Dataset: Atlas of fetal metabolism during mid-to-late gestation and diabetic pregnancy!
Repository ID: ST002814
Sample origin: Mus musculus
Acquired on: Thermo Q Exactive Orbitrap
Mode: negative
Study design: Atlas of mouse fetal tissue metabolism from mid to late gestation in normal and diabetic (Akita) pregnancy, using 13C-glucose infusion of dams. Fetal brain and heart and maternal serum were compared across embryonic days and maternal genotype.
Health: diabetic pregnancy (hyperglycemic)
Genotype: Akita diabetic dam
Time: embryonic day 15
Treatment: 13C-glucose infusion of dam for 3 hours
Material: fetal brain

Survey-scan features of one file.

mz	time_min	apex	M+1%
182.987	0.26	1.0e5	-
167.052	0.44	2.4e4	-
184.945	0.61	1.5e4	-
166.028	0.72	2.8e4	-
182.934	0.78	1.4e5	-
166.076	0.78	2.8e4	-
184.892	0.89	4.4e4	-
165.996	0.89	3.2e4	-
166.111	1.00	2.5e4	-
79.956	1.12	3.2e4	-
166.031	1.12	2.7e4	-
154.946	1.12	2.2e4	-
185.028	1.29	3.1e4	-
183.030	1.34	1.4e5	-
184.933	1.34	5.3e4	-
806.495	1.39	2.7e5	49
832.510	1.39	2.6e5	-
865.500	1.39	1.9e5	-
760.513	1.39	1.9e5	-
808.509	1.39	1.5e5	-
485.361	1.39	1.5e5	-
881.515	1.39	8.6e4	-
92.727	1.39	8.3e4	-
772.526	1.44	2.3e5	62
722.512	1.44	1.9e5	-
91.242	1.44	1.4e5	-
774.541	1.44	1.3e5	-
326.146	1.44	1.2e5	-
789.517	1.44	1.2e5	-
359.144	1.44	9.7e4	-
786.529	1.44	9.7e4	-
760.486	1.44	9.3e4	-
892.568	1.48	2.7e5	79
88.061	1.48	2.4e5	-
894.583	1.48	2.3e5	-
864.538	1.48	2.2e5	64
428.207	1.48	2.0e5	-
283.214	1.48	1.9e5	-
838.521	1.48	1.3e5	-
121.572	1.48	1.1e5	-
90.952	1.48	1.0e5	-
297.279	1.48	9.9e4	-
136.821	1.48	9.7e4	-
313.078	1.48	9.6e4	-
681.295	1.48	8.7e4	-
799.560	1.48	8.7e4	-
329.248	1.48	8.4e4	-
77.478	1.48	8.4e4	-
564.343	1.48	8.1e4	-
890.555	1.48	7.0e4	-
255.246	1.53	2.2e5	-
547.149	1.53	1.9e5	-
311.295	1.53	1.9e5	-
547.246	1.53	1.9e5	-
401.289	1.53	1.8e5	-
182.897	1.53	1.6e5	-
485.204	1.53	1.6e5	-
546.939	1.53	1.6e5	-
305.248	1.53	1.5e5	-
367.357	1.53	1.3e5	-
88.173	1.53	1.3e5	-
368.262	1.53	1.2e5	-
555.271	1.53	1.0e5	-
265.147	1.53	1.0e5	-
776.546	1.53	9.9e4	-
539.191	1.53	9.6e4	-
239.201	1.53	9.1e4	-
255.180	1.53	8.7e4	-
93.619	1.53	8.6e4	-
896.596	1.53	8.1e4	78
91.287	1.53	8.0e4	-
342.247	1.53	8.0e4	-
70.816	1.53	7.3e4	-
182.946	1.53	4.5e4	-
93.730	1.53	4.3e4	-
329.268	1.58	2.4e5	-
248.079	1.58	2.3e5	29
814.522	1.58	2.2e5	-
547.423	1.58	2.0e5	-
299.258	1.58	1.7e5	-
91.176	1.58	1.5e5	-
280.230	1.58	1.4e5	-
331.264	1.58	1.3e5	-
637.305	1.58	1.3e5	-
356.280	1.58	1.1e5	-
343.248	1.58	1.1e5	-
371.279	1.58	8.9e4	-
278.300	1.58	8.9e4	-
278.124	1.58	8.3e4	-
291.123	1.58	8.2e4	-
335.152	1.58	8.2e4	-
401.325	1.58	8.1e4	-
184.988	1.58	6.1e4	-
91.063	1.58	5.7e4	-
70.317	1.58	5.2e4	-
85.170	1.58	4.8e4	-
70.066	1.63	2.4e5	-
298.238	1.63	2.2e5	-
384.311	1.63	2.1e5	-
269.139	1.63	2.1e5	-
